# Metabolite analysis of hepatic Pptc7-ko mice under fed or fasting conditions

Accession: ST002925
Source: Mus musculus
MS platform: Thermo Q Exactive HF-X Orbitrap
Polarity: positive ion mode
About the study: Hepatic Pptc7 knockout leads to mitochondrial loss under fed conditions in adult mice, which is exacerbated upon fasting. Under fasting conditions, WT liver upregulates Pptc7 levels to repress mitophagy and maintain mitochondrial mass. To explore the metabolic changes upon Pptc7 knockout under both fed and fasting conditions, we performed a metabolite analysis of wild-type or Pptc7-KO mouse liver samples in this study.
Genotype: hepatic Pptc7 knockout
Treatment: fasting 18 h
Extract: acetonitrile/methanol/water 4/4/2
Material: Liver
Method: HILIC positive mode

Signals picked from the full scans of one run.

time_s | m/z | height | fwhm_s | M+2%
1383 | 194.1162 | 7.6e5 | 5 | -
1383 | 115.0505 | 7.1e5 | 9 | -
1383 | 196.1192 | 6.6e5 | 7 | -
1383 | 239.1137 | 6.3e5 | 5 | -
1383 | 191.0926 | 6.1e5 | 9 | -
1383 | 268.1037 | 5.8e5 | 14 | -
1383 | 154.0974 | 5.8e5 | 25 | -
1383 | 177.1133 | 4.3e5 | 8 | -
1383 | 177.0769 | 3.2e5 | 8 | -
1383 | 166.0850 | 3.0e5 | 11 | -
1383 | 165.0899 | 2.9e5 | 12 | -
1383 | 216.1243 | 2.8e5 | 4 | -
1383 | 192.1005 | 2.8e5 | 4 | -
1384 | 111.0793 | 3.2e6 | 20 | -
1384 | 97.0765 | 2.6e6 | 5 | -
1384 | 108.0685 | 2.6e6 | 7 | -
1384 | 74.0607 | 1.6e6 | 8 | -
1384 | 100.0635 | 1.5e6 | 4 | -
1384 | 174.0900 | 1.4e6 | 14 | -
1384 | 112.0508 | 8.6e5 | 4 | -
1384 | 80.0501 | 7.9e5 | 15 | -
1384 | 279.1588 | 7.4e5 | 21 | -
1384 | 262.1296 | 5.8e5 | 11 | -
1384 | 193.1083 | 4.3e5 | 22 | -
1384 | 177.1026 | 3.6e5 | 7 | -
1384 | 211.1188 | 3.3e5 | 7 | -
1384 | 116.0709 | 4.5e5 | 68 | -
1384 | 162.0760 | 2.8e5 | 5 | -
1385 | 124.0632 | 3.5e5 | 8 | -
1385 | 98.1344 | 3.2e5 | 5 | -
1385 | 98.0083 | 3.1e5 | 7 | -
1385 | 144.0655 | 1.8e6 | 28 | -
1385 | 133.0634 | 9.2e5 | 11 | -
1385 | 183.0876 | 3.3e5 | 15 | -
1386 | 84.0449 | 3.3e6 | 6 | -
1386 | 97.0765 | 1.7e6 | 8 | -
1386 | 112.0508 | 1.3e6 | 2 | -
1386 | 129.0660 | 1.2e6 | 48 | -
1386 | 109.0764 | 1.0e6 | 5 | -
1386 | 82.0423 | 6.4e5 | 7 | -
1386 | 159.0665 | 5.4e5 | 16 | -
1386 | 79.0423 | 4.9e5 | 16 | -
1386 | 114.0917 | 3.7e5 | 16 | -
1386 | 99.0793 | 3.2e5 | 3 | -
1387 | 82.0487 | 3.7e6 | 18 | -
1387 | 105.0451 | 1.5e6 | 9 | -
1387 | 100.0397 | 1.0e6 | 7 | -
1387 | 173.0821 | 4.9e5 | 19 | -
1387 | 100.0635 | 1.5e6 | 4 | -
1387 | 111.0555 | 5.8e5 | 23 | -
1388 | 126.0937 | 4.6e5 | 6 | -
1388 | 106.0529 | 2.9e5 | 14 | -
1389 | 84.0562 | 3.3e6 | 15 | -
1389 | 112.0508 | 2.0e6 | 2 | -
1389 | 391.2838 | 3.9e5 | 23 | -
1389 | 108.0685 | 2.3e6 | 17 | -
1389 | 72.0688 | 1.5e6 | 15 | -
1389 | 74.0607 | 1.1e6 | 13 | -
1390 | 126.0663 | 9.6e5 | 19 | -
1391 | 112.0508 | 2.6e6 | 5 | -
1391 | 111.0668 | 7.9e5 | 16 | -
1391 | 147.0791 | 2.3e6 | 17 | -
1391 | 123.9991 | 6.4e5 | 6 | -
1391 | 69.0454 | 5.2e5 | 19 | -
1391 | 102.0554 | 4.6e5 | 32 | -
1391 | 166.0610 | 3.4e5 | 16 | -
1391 | 81.0926 | 3.1e5 | 7 | -
1392 | 97.0639 | 2.0e6 | 23 | -
1392 | 130.0499 | 1.9e6 | 70 | -
1392 | 190.1086 | 9.6e5 | 20 | -
1392 | 82.0423 | 4.8e5 | 7 | -
1392 | 256.2632 | 4.4e5 | 20 | -
1392 | 113.0348 | 3.2e5 | 12 | -
1392 | 148.0743 | 2.8e5 | 19 | -
1393 | 138.0661 | 1.5e6 | 27 | -
1394 | 92.0374 | 1.6e6 | 15 | -
1394 | 181.1083 | 1.0e6 | 20 | -
1394 | 126.0937 | 9.5e5 | 7 | -
1394 | 150.0792 | 4.0e5 | 14 | -
1394 | 136.0504 | 2.9e5 | 16 | -
1394 | 139.0501 | 3.2e5 | 14 | -
1395 | 108.0560 | 1.3e6 | 29 | -
1395 | 137.0901 | 3.0e5 | 10 | -
1395 | 150.0980 | 5.0e5 | 14 | -
1396 | 138.1025 | 1.4e6 | 23 | -
1396 | 164.1011 | 1.2e6 | 18 | -
1397 | 165.0770 | 1.8e6 | 14 | -
1397 | 150.1024 | 6.4e5 | 14 | -
1397 | 82.0423 | 4.4e5 | 12 | -
1397 | 109.0399 | 2.8e5 | 22 | -
1397 | 123.0557 | 1.3e6 | 14 | -
1397 | 221.1031 | 4.2e5 | 22 | -
1397 | 219.1351 | 3.7e5 | 23 | -
1397 | 110.0604 | 3.6e5 | 53 | -
1397 | 113.0600 | 2.9e5 | 19 | -
1398 | 112.0635 | 2.6e6 | 4 | -
1398 | 152.0455 | 6.4e5 | 11 | -
1398 | 152.1056 | 5.5e5 | 20 | -
1398 | 167.1120 | 5.3e5 | 21 | -
1398 | 178.1086 | 3.0e6 | 34 | -
1398 | 100.0397 | 1.9e6 | 17 | -
1398 | 134.0713 | 1.9e6 | 28 | -
1398 | 151.0979 | 8.6e5 | 15 | -
1398 | 136.0759 | 3.3e5 | 26 | -
1399 | 95.0244 | 6.9e5 | 26 | -
1400 | 109.0637 | 4.1e5 | 20 | -
1400 | 68.0374 | 3.1e5 | 19 | -
1401 | 100.0635 | 3.1e6 | 18 | -
1401 | 126.0938 | 1.1e6 | 11 | -
1401 | 72.0689 | 1.1e6 | 14 | -
1401 | 124.1127 | 5.2e5 | 28 | -
1401 | 156.0767 | 2.7e6 | 16 | -
1401 | 162.0899 | 1.0e6 | 14 | -
1401 | 138.0982 | 9.3e5 | 23 | -
1401 | 83.0502 | 8.1e5 | 16 | -
1401 | 135.1171 | 3.8e5 | 8 | -
1401 | 176.0931 | 3.4e5 | 12 | -
1402 | 97.0765 | 1.5e6 | 3 | -
1402 | 160.0743 | 7.6e5 | 3 | -
1402 | 147.0664 | 5.2e5 | 4 | -
1402 | 188.0929 | 3.8e5 | 16 | -
1402 | 124.1764 | 3.2e6 | 3 | -
1402 | 123.9969 | 2.4e6 | 7 | -
1402 | 123.1676 | 2.1e6 | 3 | -
1402 | 175.0979 | 8.4e5 | 3 | -
1402 | 123.7491 | 7.5e5 | 6 | -
1402 | 82.1012 | 6.6e5 | 3 | -
1402 | 122.7457 | 6.0e5 | 25 | -
1402 | 123.4146 | 5.3e5 | 13 | -
1403 | 124.4264 | 7.5e5 | 6 | -
1404 | 169.0718 | 7.5e5 | 18 | -
1405 | 140.0771 | 7.2e5 | 19 | -
1405 | 97.0401 | 6.5e5 | 58 | -
1405 | 153.1273 | 5.9e5 | 24 | -
1405 | 164.1182 | 3.1e5 | 31 | -
1405 | 124.0619 | 5.0e5 | 24 | -
1406 | 123.1700 | 3.3e5 | 4 | -
1406 | 83.0609 | 2.9e6 | 8 | -
1406 | 106.0403 | 6.4e5 | 7 | -
1406 | 148.0745 | 3.6e5 | 7 | -
1410 | 135.0538 | 4.3e5 | 21 | -
1411 | 124.0620 | 4.3e5 | 6 | -
1411 | 124.1770 | 2.3e6 | 7 | -
1412 | 98.0479 | 3.1e6 | 3 | -
1412 | 122.9899 | 1.9e6 | 5 | -
1412 | 82.0044 | 6.1e5 | 5 | -
1412 | 150.0662 | 5.8e5 | 33 | -
1413 | 68.0501 | 3.3e6 | 7 | -
1413 | 123.1679 | 2.2e6 | 7 | -
1413 | 79.0297 | 1.9e6 | 36 | -
1413 | 82.1013 | 6.9e5 | 10 | -
1413 | 95.0564 | 6.8e5 | 12 | -
1413 | 83.0501 | 8.6e5 | 9 | -
1415 | 113.0601 | 3.5e5 | 12 | -
1415 | 111.0792 | 1.2e6 | 4 | -
1416 | 97.0765 | 1.8e6 | 3 | -
1416 | 122.0714 | 1.5e6 | 4 | -
1416 | 123.0557 | 9.7e5 | 7 | -
1416 | 160.0744 | 8.3e5 | 5 | -
1416 | 106.0403 | 7.8e5 | 3 | -
1416 | 147.0663 | 5.4e5 | 3 | -
1417 | 72.0689 | 5.0e5 | 12 | -
1418 | 83.0609 | 3.5e6 | 12 | -
1418 | 175.0978 | 8.9e5 | 4 | -
1418 | 126.0938 | 7.4e5 | 3 | -
1418 | 188.0930 | 4.5e5 | 5 | -
1418 | 123.1048 | 4.1e5 | 19 | -
1418 | 173.0821 | 3.9e5 | 6 | -
1418 | 111.0919 | 3.6e5 | 6 | -
1418 | 135.0666 | 3.6e5 | 6 | -
1418 | 152.0819 | 3.2e5 | 10 | -
1420 | 124.0615 | 3.5e5 | 5 | -
1421 | 96.0687 | 1.0e6 | 3 | -
1421 | 123.0558 | 7.3e5 | 7 | -
1421 | 124.0144 | 3.0e5 | 5 | -
1421 | 123.0076 | 2.8e5 | 5 | -
1421 | 124.1769 | 1.5e6 | 3 | -
1421 | 122.9921 | 7.9e5 | 4 | -
1421 | 123.9988 | 7.8e5 | 3 | -
1421 | 123.4144 | 6.1e5 | 7 | -
1421 | 74.0607 | 6.1e5 | 76 | -
1421 | 123.7502 | 6.0e5 | 6 | -
1421 | 126.0937 | 5.6e5 | 3 | -
1423 | 124.0619 | 3.5e5 | 6 | -
1424 | 84.0562 | 1.2e6 | 3 | -
1425 | 100.0397 | 2.1e6 | 7 | -
1428 | 97.0765 | 1.0e6 | 2 | -
1428 | 123.0556 | 6.3e5 | 4 | -
1430 | 100.0636 | 1.1e6 | 6 | -
1430 | 123.7498 | 4.0e5 | 6 | -
1431 | 100.0398 | 2.6e6 | 4 | -
1431 | 79.0297 | 2.2e6 | 22 | -
1431 | 84.0562 | 1.5e6 | 9 | -
1431 | 122.0591 | 4.4e5 | 19 | -
1431 | 86.0435 | 3.8e5 | 15 | -
1431 | 98.0480 | 3.5e6 | 7 | -
1431 | 68.0502 | 3.1e6 | 24 | -
1431 | 83.0609 | 2.2e6 | 5 | -
1431 | 82.1014 | 4.9e5 | 9 | -
1431 | 69.0454 | 3.3e5 | 5 | -
